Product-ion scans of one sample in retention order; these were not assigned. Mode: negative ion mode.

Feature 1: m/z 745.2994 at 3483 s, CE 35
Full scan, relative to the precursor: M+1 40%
# m/z | INTENSITY
701.5029 | 100.00
727.4254 | 49.02
683.4818 | 21.66
700.7271 | 17.03
469.3414 | 11.70
257.1029 | 10.91
451.2921 | 10.34
571.3717 | 8.95
669.3624 | 7.41
275.0086 | 6.76
726.5561 | 6.49
711.2999 | 5.92
549.3904 | 5.74
615.3283 | 5.70

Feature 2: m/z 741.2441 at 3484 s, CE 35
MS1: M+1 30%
# m/z | INTENSITY
723.2394 | 100.00
309.1351 | 50.98
697.1867 | 34.91
705.3458 | 30.03
521.4042 | 19.14
641.2605 | 18.95
711.3936 | 17.49
565.2286 | 17.36
679.2273 | 16.66
623.3397 | 16.04
431.2004 | 15.21
465.3335 | 11.85
722.4561 | 8.74
693.2236 | 8.04

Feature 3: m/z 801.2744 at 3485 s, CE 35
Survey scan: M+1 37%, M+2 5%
# m/z | INTENSITY
509.2353 | 100.00
783.4323 | 57.18
491.2012 | 50.83
508.2722 | 31.30
543.3504 | 19.87
782.3920 | 19.36
490.0484 | 14.95
671.3259 | 12.68
421.1824 | 10.79
767.3729 | 9.86
447.2918 | 9.72
257.2446 | 9.31
379.1807 | 8.58
457.2054 | 8.54

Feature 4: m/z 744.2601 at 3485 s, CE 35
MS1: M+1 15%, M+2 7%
# m/z | INTENSITY
700.3915 | 100.00
726.3696 | 97.95
451.2639 | 94.19
710.4702 | 74.32
452.3000 | 50.34
407.1909 | 39.87
408.3109 | 39.62
373.3322 | 32.25
433.1129 | 25.59
485.1484 | 24.00
329.1161 | 22.74
311.2407 | 22.06
291.2908 | 21.48
614.3101 | 19.85

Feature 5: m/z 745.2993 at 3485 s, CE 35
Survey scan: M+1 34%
# m/z | INTENSITY
701.4963 | 100.00
727.4154 | 39.77
683.5366 | 20.65
700.6366 | 17.55
469.3335 | 15.56
726.3831 | 11.19
275.1892 | 9.05
571.4693 | 9.01
682.9001 | 8.83
257.0857 | 8.32
452.2554 | 7.64
669.2687 | 7.36
453.2267 | 7.19
407.1896 | 6.14

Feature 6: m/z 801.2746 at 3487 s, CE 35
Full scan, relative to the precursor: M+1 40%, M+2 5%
# m/z | INTENSITY
509.2177 | 100.00
783.3195 | 56.93
491.3418 | 49.44
508.2278 | 31.69
543.3762 | 26.03
782.2950 | 16.54
490.4366 | 15.62
475.2659 | 12.14
257.0584 | 11.86
447.2870 | 11.41
421.2173 | 10.02
749.3576 | 9.98
757.3872 | 9.87
439.2577 | 8.59

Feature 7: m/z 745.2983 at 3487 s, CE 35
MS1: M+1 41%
# m/z | INTENSITY
701.4091 | 100.00
727.2889 | 53.52
683.3969 | 28.96
469.3860 | 10.22
257.1805 | 9.91
700.7584 | 9.81
571.4602 | 7.47
453.2605 | 5.99
275.2251 | 5.90
615.4056 | 5.58
711.3176 | 5.25
669.3618 | 5.25

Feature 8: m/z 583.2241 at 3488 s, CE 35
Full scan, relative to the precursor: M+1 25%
# m/z | INTENSITY
431.2840 | 100.00
565.3907 | 46.48
285.1333 | 45.36
521.3405 | 23.07
275.2022 | 22.90
307.2418 | 20.95
437.3632 | 20.18
539.4130 | 18.54
413.1563 | 18.38
369.2239 | 13.43
309.0292 | 10.99
255.0292 | 9.75
507.4402 | 9.13
564.5079 | 8.45

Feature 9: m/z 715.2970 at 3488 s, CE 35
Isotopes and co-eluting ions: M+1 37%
# m/z | INTENSITY
697.4748 | 100.00
529.5408 | 51.22
579.2590 | 45.19
671.3805 | 42.41
670.4617 | 39.38
696.4788 | 39.33
309.3289 | 38.18
669.0798 | 34.06
692.9553 | 20.51
519.2906 | 19.21
700.2397 | 17.37
641.3491 | 16.87
405.0124 | 15.64
561.2493 | 15.42

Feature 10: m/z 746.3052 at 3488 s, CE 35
# m/z | INTENSITY
702.4155 | 100.00
728.3968 | 58.84
684.3078 | 31.88
701.7945 | 21.51
727.6158 | 15.44
257.0621 | 11.69
275.1854 | 7.24
616.3851 | 7.14
670.3860 | 7.09
470.2892 | 6.92
712.2001 | 5.96
710.4263 | 5.44
531.4337 | 5.21
572.2095 | 4.16

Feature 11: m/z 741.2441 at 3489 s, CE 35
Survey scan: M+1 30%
# m/z | INTENSITY
725.3543 | 100.00
451.2119 | 84.86
724.2339 | 68.07
407.3118 | 54.44
709.4004 | 37.79
309.1231 | 33.18
643.2990 | 32.67
642.2781 | 29.98
699.4766 | 27.91
373.1711 | 27.54
624.2558 | 27.39
311.1290 | 24.45
625.2811 | 23.62
291.2974 | 20.50

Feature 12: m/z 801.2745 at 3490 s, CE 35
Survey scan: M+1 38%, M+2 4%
# m/z | INTENSITY
509.2844 | 100.00
491.2045 | 51.95
783.2637 | 48.27
543.2330 | 30.35
782.3870 | 24.76
508.2613 | 21.56
447.2562 | 17.68
490.2809 | 15.49
421.1879 | 14.93
542.2281 | 9.72
671.4294 | 9.39
757.4764 | 8.77
457.2968 | 8.75
420.1586 | 8.72

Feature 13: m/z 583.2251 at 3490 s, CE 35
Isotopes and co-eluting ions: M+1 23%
# m/z | INTENSITY
431.2485 | 100.00
285.1283 | 63.33
565.2585 | 45.63
307.3477 | 27.69
437.2537 | 20.84
413.2384 | 19.87
275.0594 | 19.35
254.9890 | 19.15
539.4131 | 19.15
521.3417 | 19.09
369.2670 | 12.94
309.1984 | 10.75
257.1242 | 10.25
507.2930 | 7.04

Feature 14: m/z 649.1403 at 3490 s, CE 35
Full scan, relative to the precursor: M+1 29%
# m/z | INTENSITY
605.2695 | 100.00
373.2701 | 8.89
631.2720 | 6.64
584.5027 | 4.63
457.1738 | 4.60
617.4736 | 4.17
566.1422 | 4.14

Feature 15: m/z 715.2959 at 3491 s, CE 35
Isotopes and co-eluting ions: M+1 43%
# m/z | INTENSITY
696.3754 | 100.00
697.5674 | 62.45
529.6030 | 59.28
309.2238 | 59.23
567.3728 | 41.09
511.4323 | 37.57
678.4904 | 34.55
489.3479 | 34.11
586.5153 | 27.78
669.2669 | 26.54
651.2758 | 25.59
439.2839 | 25.37
533.9647 | 24.99
497.3885 | 24.66

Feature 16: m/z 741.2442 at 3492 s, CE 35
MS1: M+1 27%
# m/z | INTENSITY
725.3607 | 100.00
451.1297 | 72.71
407.2708 | 55.47
709.2860 | 43.60
643.3908 | 36.21
625.3527 | 31.01
485.3465 | 24.56
433.2010 | 24.27
699.2923 | 23.79
373.1771 | 22.42
309.1731 | 19.74
355.2905 | 16.63
724.5152 | 16.31
707.2631 | 15.44

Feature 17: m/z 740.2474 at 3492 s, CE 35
# m/z | INTENSITY
722.4549 | 100.00
640.3082 | 52.78
308.1002 | 49.88
622.2802 | 30.62
704.4006 | 21.42
696.2933 | 20.91
721.7952 | 19.71
564.2798 | 18.54
431.1654 | 15.49
710.2681 | 11.75
578.3135 | 10.91
255.9466 | 10.52
639.6660 | 9.12
274.0049 | 9.05

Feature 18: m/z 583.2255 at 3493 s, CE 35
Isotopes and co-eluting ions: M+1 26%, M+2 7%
# m/z | INTENSITY
431.3286 | 100.00
565.2573 | 44.34
285.1813 | 44.19
430.7214 | 31.13
413.1621 | 30.64
437.2821 | 30.03
307.2071 | 27.29
255.1432 | 23.29
275.2642 | 20.02
521.3920 | 16.85
539.2094 | 15.86
257.0150 | 13.39
273.1227 | 10.73
369.2668 | 9.95

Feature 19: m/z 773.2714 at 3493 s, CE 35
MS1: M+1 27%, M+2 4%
# m/z | INTENSITY
673.2933 | 100.00
641.3607 | 49.98
655.3518 | 34.67
755.4005 | 31.98
741.4877 | 29.76
623.3543 | 21.39
740.8384 | 19.89
737.2169 | 17.65
309.2391 | 15.19
407.2932 | 12.93
697.2469 | 10.89
713.1203 | 10.51
579.3494 | 10.18
535.3287 | 9.67

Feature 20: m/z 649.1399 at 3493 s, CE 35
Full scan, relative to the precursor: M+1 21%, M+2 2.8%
# m/z | INTENSITY
605.3659 | 100.00
631.3314 | 20.41
275.0756 | 16.92
604.4173 | 14.65
417.1727 | 8.07
554.0522 | 7.56
628.5208 | 5.83
568.8066 | 5.76
612.3326 | 5.76
379.0008 | 5.43
475.2985 | 5.02
373.2862 | 4.82

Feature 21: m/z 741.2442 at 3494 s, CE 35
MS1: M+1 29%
# m/z | INTENSITY
407.1914 | 100.00
725.2935 | 58.15
451.2907 | 39.33
643.3113 | 38.18
625.2928 | 27.83
485.2272 | 25.90
699.2787 | 23.74
373.2020 | 21.08
724.4681 | 18.71
709.3303 | 15.26
355.1475 | 13.94
433.2246 | 12.51
707.1626 | 11.58
311.1140 | 11.08

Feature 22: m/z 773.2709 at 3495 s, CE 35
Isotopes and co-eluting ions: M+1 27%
# m/z | INTENSITY
673.3619 | 100.00
655.3145 | 47.63
641.3260 | 46.78
741.3852 | 42.90
755.2513 | 39.45
309.1973 | 32.50
737.4174 | 19.13
623.4334 | 18.38
407.2551 | 15.44
729.1120 | 15.25
723.2451 | 14.55
535.4299 | 8.80
697.3940 | 8.10
451.2097 | 7.48

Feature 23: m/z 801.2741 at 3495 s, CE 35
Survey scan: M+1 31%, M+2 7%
# m/z | INTENSITY
509.1580 | 100.00
510.2555 | 95.02
784.2641 | 88.82
785.2897 | 74.27
491.1743 | 67.72
511.2966 | 57.52
492.1478 | 50.29
544.2014 | 29.74
545.1129 | 28.56
543.1282 | 26.34
493.1889 | 20.78
447.2140 | 17.66
475.2900 | 17.50
457.2908 | 16.71

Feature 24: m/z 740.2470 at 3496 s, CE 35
# m/z | INTENSITY
622.2943 | 100.00
640.3337 | 94.87
722.4315 | 63.96
308.2135 | 53.86
704.0684 | 21.72
696.4968 | 20.70
721.8019 | 19.75
564.2520 | 17.68
578.3706 | 17.37
604.2297 | 14.31
568.3751 | 13.42
709.0139 | 12.72
520.1557 | 12.32
710.5168 | 10.75

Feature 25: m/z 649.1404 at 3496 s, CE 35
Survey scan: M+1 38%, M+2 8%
# m/z | INTENSITY
605.2014 | 100.00
373.4302 | 10.93
275.1726 | 7.22
639.8222 | 5.86
417.4370 | 5.46
632.5176 | 4.50

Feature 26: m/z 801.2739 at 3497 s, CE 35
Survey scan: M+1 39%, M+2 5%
# m/z | INTENSITY
509.1425 | 100.00
783.3586 | 60.69
491.2231 | 50.88
543.2181 | 36.72
784.4178 | 23.29
447.1091 | 17.66
421.2236 | 17.05
510.2968 | 14.26
757.4252 | 12.99
671.3338 | 12.51
257.1667 | 9.21
457.3391 | 9.12
379.1534 | 8.84
492.1736 | 8.79

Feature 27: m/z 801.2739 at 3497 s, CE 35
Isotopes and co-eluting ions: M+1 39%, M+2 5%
# m/z | INTENSITY
785.3046 | 100.00
509.1926 | 96.78
510.2472 | 69.68
784.2736 | 63.96
511.3286 | 62.65
491.1374 | 61.52
492.1899 | 45.21
545.2328 | 41.58
493.2546 | 35.47
544.2711 | 35.42
543.1753 | 29.93
759.4438 | 22.01
447.3405 | 16.80
421.1996 | 16.74

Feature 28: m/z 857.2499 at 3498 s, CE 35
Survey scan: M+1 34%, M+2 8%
# m/z | INTENSITY
813.4215 | 100.00
838.2260 | 22.83
702.2353 | 20.06
703.2374 | 13.79
839.1661 | 11.51
812.5378 | 9.33
794.3155 | 8.44
701.1218 | 6.70
727.3305 | 6.42
564.3981 | 4.68

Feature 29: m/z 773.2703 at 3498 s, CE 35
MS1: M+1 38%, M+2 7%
# m/z | INTENSITY
673.3378 | 100.00
741.3615 | 57.18
755.1957 | 56.84
641.4269 | 42.87
655.3266 | 36.94
309.2048 | 32.57
623.3261 | 24.21
697.4435 | 17.11
579.3499 | 17.02
737.4266 | 15.54
729.2642 | 15.09
740.6863 | 13.98
605.4695 | 8.88
713.5198 | 8.26

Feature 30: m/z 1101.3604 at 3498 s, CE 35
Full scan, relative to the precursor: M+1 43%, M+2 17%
# m/z | INTENSITY
843.1510 | 100.00
1057.3250 | 12.62
825.3059 | 11.19
767.2983 | 5.50
1083.4139 | 5.46
509.1809 | 5.38
749.4655 | 4.75

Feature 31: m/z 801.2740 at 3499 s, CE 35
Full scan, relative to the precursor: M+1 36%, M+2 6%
# m/z | INTENSITY
509.1705 | 100.00
783.2631 | 72.31
491.2181 | 58.06
543.1501 | 42.46
784.3076 | 27.83
447.1588 | 17.21
421.2276 | 15.48
510.3036 | 13.31
671.3364 | 13.01
757.3852 | 11.63
767.2557 | 11.56
647.2208 | 11.41
457.1324 | 11.11
749.2737 | 9.75

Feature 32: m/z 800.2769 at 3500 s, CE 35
# m/z | INTENSITY
508.1888 | 100.00
782.2843 | 81.54
490.1888 | 78.81
542.3085 | 44.85
781.3261 | 27.61
446.3678 | 21.25
670.2564 | 20.19
420.0839 | 20.13
756.3499 | 12.56
766.4800 | 12.51
474.1985 | 11.73
755.4585 | 11.53
646.3552 | 11.24
748.3332 | 11.11

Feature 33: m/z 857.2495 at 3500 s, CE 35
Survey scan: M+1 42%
# m/z | INTENSITY
813.2993 | 100.00
702.1741 | 14.07
839.2573 | 10.35
701.2345 | 5.72
794.3210 | 4.91
838.0090 | 4.90
803.9694 | 4.27

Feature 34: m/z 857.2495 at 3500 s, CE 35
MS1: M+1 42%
# m/z | INTENSITY
813.3366 | 100.00
814.3917 | 22.84
703.2651 | 10.77
839.1459 | 5.22
840.5797 | 4.71

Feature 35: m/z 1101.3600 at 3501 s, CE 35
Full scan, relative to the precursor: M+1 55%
# m/z | INTENSITY
843.2972 | 100.00
842.4398 | 15.44
1057.4199 | 9.92
825.3455 | 9.88
1083.5673 | 6.23
491.3542 | 5.68
509.0629 | 4.93
609.0494 | 4.53

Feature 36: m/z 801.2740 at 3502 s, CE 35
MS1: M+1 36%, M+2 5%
# m/z | INTENSITY
509.2171 | 100.00
491.1333 | 65.58
783.2847 | 64.55
543.2089 | 37.82
784.3894 | 27.51
510.2546 | 23.21
421.1956 | 23.06
447.1953 | 16.64
671.2785 | 13.87
492.2373 | 12.84
767.4007 | 9.88
413.2286 | 9.04
257.0265 | 8.87
508.3493 | 8.51

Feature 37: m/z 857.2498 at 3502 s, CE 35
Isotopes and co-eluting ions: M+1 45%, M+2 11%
# m/z | INTENSITY
813.4105 | 100.00
812.7990 | 23.17
702.2645 | 7.82
838.3706 | 7.73
703.3156 | 6.30
701.3508 | 6.13
839.4158 | 4.62

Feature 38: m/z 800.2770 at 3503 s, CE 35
# m/z | INTENSITY
508.2216 | 100.00
782.3577 | 95.85
490.1667 | 71.63
542.2536 | 39.55
446.3080 | 28.69
781.3068 | 23.30
755.4057 | 23.06
756.3776 | 22.55
420.2245 | 17.14
507.1076 | 15.22
766.4578 | 14.82
489.1920 | 14.34
456.3159 | 13.20
472.1269 | 12.45

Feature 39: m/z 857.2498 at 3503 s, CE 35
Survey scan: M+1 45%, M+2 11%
# m/z | INTENSITY
813.2563 | 100.00
814.3510 | 38.65
703.3212 | 9.15

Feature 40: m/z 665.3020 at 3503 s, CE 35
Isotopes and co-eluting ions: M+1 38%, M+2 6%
# m/z | INTENSITY
275.0984 | 100.00
633.3959 | 61.96
389.3201 | 41.36
257.1587 | 31.91
309.1545 | 8.97
213.1644 | 7.41
647.3835 | 6.22
605.3237 | 6.11
615.4878 | 6.04
507.1501 | 5.52
535.1229 | 5.24
619.0978 | 4.83
621.2391 | 4.54

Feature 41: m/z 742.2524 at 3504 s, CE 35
# m/z | INTENSITY
406.3361 | 100.00
724.2940 | 39.67
723.3153 | 36.06
450.1797 | 33.20
623.2963 | 27.25
309.2154 | 22.30
641.3785 | 20.53
388.1085 | 18.24
362.1779 | 15.08
698.4610 | 13.33
642.3723 | 13.29
624.3914 | 12.89
372.3349 | 10.17
484.2256 | 9.88

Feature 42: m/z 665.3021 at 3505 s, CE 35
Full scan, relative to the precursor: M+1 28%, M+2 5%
# m/z | INTENSITY
275.1520 | 100.00
633.3259 | 58.59
389.2783 | 54.69
257.0515 | 25.10
647.3413 | 10.94
274.1512 | 8.49
615.4144 | 6.65
507.2988 | 6.03
309.1386 | 4.97
621.2957 | 4.75

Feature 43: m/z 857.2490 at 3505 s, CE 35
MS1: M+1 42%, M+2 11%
# m/z | INTENSITY
813.3254 | 100.00
814.3316 | 36.65
703.1846 | 11.34
839.2305 | 4.42
840.3811 | 4.34

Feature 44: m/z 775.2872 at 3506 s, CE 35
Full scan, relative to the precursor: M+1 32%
# m/z | INTENSITY
639.4618 | 100.00
309.0786 | 40.94
638.8447 | 31.76
563.2947 | 27.17
757.2498 | 9.55
625.1750 | 9.14
607.1241 | 4.69
621.2357 | 4.49
743.2913 | 4.37

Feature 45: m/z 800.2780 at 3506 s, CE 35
# m/z | INTENSITY
508.0815 | 100.00
782.3112 | 67.04
490.2183 | 51.17
542.2852 | 27.81
446.2625 | 27.61
755.2885 | 24.93
781.3102 | 18.14
670.3339 | 13.33
420.2776 | 12.32
646.2276 | 11.74
489.5857 | 11.41
756.4523 | 11.05
541.3057 | 10.91
509.2410 | 10.14

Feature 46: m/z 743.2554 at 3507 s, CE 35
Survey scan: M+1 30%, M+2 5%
# m/z | INTENSITY
407.2165 | 100.00
451.1566 | 41.82
408.2173 | 36.16
485.0919 | 18.51
452.2159 | 17.55
373.1597 | 14.36
363.1844 | 14.20
389.1826 | 12.92
725.2228 | 9.86
726.2135 | 9.11
355.1394 | 7.24
406.3321 | 6.24
433.1966 | 5.76
233.0170 | 5.51

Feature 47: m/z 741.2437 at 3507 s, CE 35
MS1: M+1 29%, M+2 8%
# m/z | INTENSITY
723.2088 | 100.00
309.1077 | 61.47
641.3406 | 42.55
623.3401 | 27.81
705.3360 | 24.57
405.2137 | 16.41
679.3452 | 11.69
431.2405 | 11.65
565.2032 | 11.57
697.4067 | 11.13
711.3795 | 9.75
483.0556 | 9.10
275.1051 | 8.06
579.1889 | 7.75

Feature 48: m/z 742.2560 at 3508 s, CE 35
# m/z | INTENSITY
406.2202 | 100.00
723.2518 | 42.29
724.1660 | 29.91
309.1806 | 29.52
450.3272 | 22.27
641.3270 | 21.97
372.1976 | 15.65
405.3920 | 15.43
449.6985 | 14.81
362.2214 | 14.79
623.4047 | 12.21
484.1994 | 11.57
711.3331 | 11.11
705.3281 | 10.47

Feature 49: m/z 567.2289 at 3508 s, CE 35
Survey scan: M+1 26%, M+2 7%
# m/z | INTENSITY
421.2634 | 100.00
275.1110 | 38.11
549.2863 | 34.81
309.1798 | 24.88
269.2168 | 24.74
291.2623 | 15.23
505.3138 | 14.81
533.3154 | 13.18
489.2574 | 13.02
257.1080 | 12.92
523.2248 | 9.67
359.3333 | 6.37
479.3840 | 5.51
353.1783 | 5.39

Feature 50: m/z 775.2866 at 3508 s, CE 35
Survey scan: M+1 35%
# m/z | INTENSITY
639.3201 | 100.00
309.2385 | 25.07
563.3212 | 15.83
625.2415 | 8.51

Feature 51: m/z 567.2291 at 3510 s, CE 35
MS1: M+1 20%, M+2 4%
# m/z | INTENSITY
421.2322 | 100.00
275.1879 | 36.40
549.1639 | 31.59
309.1607 | 28.96
269.1616 | 19.67
257.1057 | 17.97
291.2545 | 16.78
505.2314 | 14.51
489.3492 | 14.44
533.2391 | 10.77
359.3185 | 9.51
353.2301 | 7.14
479.1104 | 6.12
523.3074 | 5.26

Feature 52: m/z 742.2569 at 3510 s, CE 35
# m/z | INTENSITY
406.1302 | 100.00
450.1938 | 33.50
723.2534 | 23.24
724.3411 | 19.82
309.1267 | 13.89
388.2990 | 13.72
362.2089 | 12.47
484.2190 | 10.71
372.2131 | 10.13
328.2043 | 9.88
354.2228 | 8.77
623.3040 | 7.62
698.2880 | 7.53
641.3032 | 5.84

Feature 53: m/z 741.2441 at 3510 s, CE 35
# m/z | INTENSITY
723.1927 | 100.00
309.0148 | 50.73
641.3669 | 31.08
705.2548 | 29.64
405.2264 | 20.04
623.2955 | 19.62
711.2831 | 15.59
697.2752 | 13.99
431.2406 | 9.09
681.2685 | 8.91
565.0018 | 8.44
371.1738 | 6.77
449.2977 | 6.04
679.2653 | 4.59

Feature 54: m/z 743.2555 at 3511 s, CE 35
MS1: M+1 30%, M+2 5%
# m/z | INTENSITY
407.2349 | 100.00
408.2164 | 71.09
409.2877 | 62.99
451.1349 | 35.57
452.1316 | 30.27
453.2202 | 23.28
727.3715 | 23.28
373.1464 | 19.03
363.2368 | 17.49
701.4623 | 16.70
389.1333 | 16.19
487.3094 | 14.51
726.3598 | 13.94
355.2455 | 13.65

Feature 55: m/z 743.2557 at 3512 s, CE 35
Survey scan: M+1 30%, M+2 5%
# m/z | INTENSITY
407.1665 | 100.00
451.1168 | 46.44
408.1783 | 22.60
485.1498 | 13.81
389.2925 | 12.56
363.1596 | 12.06
725.2183 | 10.39
373.2548 | 9.61
452.1840 | 8.42
355.2221 | 7.06
329.1255 | 6.94
726.3005 | 5.17
699.2817 | 4.92
233.0604 | 4.46

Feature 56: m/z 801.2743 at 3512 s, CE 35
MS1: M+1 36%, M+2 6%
# m/z | INTENSITY
509.2480 | 100.00
783.2802 | 58.01
491.3013 | 50.83
379.2000 | 40.62
543.2469 | 25.61
508.3069 | 24.71
782.2598 | 19.29
490.1996 | 18.07
767.3272 | 16.61
671.3090 | 16.32
327.1691 | 15.27
647.3139 | 15.22
457.2885 | 14.11
749.2657 | 14.09

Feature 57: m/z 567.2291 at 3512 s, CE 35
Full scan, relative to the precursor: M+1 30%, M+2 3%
# m/z | INTENSITY
421.2322 | 100.00
549.3145 | 40.11
275.0275 | 34.96
309.2650 | 20.50
269.1487 | 18.81
257.1261 | 17.48
291.2010 | 16.14
533.3622 | 14.92
523.2586 | 13.83
505.4036 | 12.84
353.2589 | 9.09
359.3979 | 9.06
489.2546 | 8.22
227.1483 | 6.00

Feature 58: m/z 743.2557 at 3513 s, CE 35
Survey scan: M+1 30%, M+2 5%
# m/z | INTENSITY
407.1563 | 100.00
408.2259 | 63.87
409.2598 | 51.86
451.1552 | 37.70
453.2689 | 21.78
727.3311 | 20.81
373.2195 | 20.23
452.1854 | 19.30
363.2385 | 14.99
329.2332 | 14.56
487.2298 | 14.53
701.4255 | 13.56
355.1064 | 11.45
389.2234 | 11.25

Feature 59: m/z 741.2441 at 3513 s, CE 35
# m/z | INTENSITY
723.3367 | 100.00
309.1489 | 83.01
641.2969 | 50.34
623.2930 | 34.20
705.3159 | 30.35
405.3069 | 27.05
711.2646 | 25.00
697.3658 | 23.18
431.1913 | 16.41
679.3499 | 15.44
565.2675 | 12.99
449.2450 | 10.96
275.1276 | 10.30
567.2620 | 9.61

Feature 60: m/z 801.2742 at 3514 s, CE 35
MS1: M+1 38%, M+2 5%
# m/z | INTENSITY
509.1606 | 100.00
783.3400 | 54.30
491.2958 | 53.12
379.2445 | 43.90
543.2339 | 34.74
508.1878 | 21.47
291.0769 | 19.76
767.2836 | 18.13
671.3967 | 15.76
327.0294 | 15.54
457.2633 | 14.29
749.3333 | 12.82
475.2654 | 12.24
490.1848 | 11.80

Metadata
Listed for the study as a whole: Petroselinum crispum, blank sample
Instrument: LTQ-FT (Thermo Fisher Scientific)
This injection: treatment: cultivation shelf grown, 15N labeled; tissue: root; organism: Petroselinum crispum
Data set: LC-MS analysis of parsley
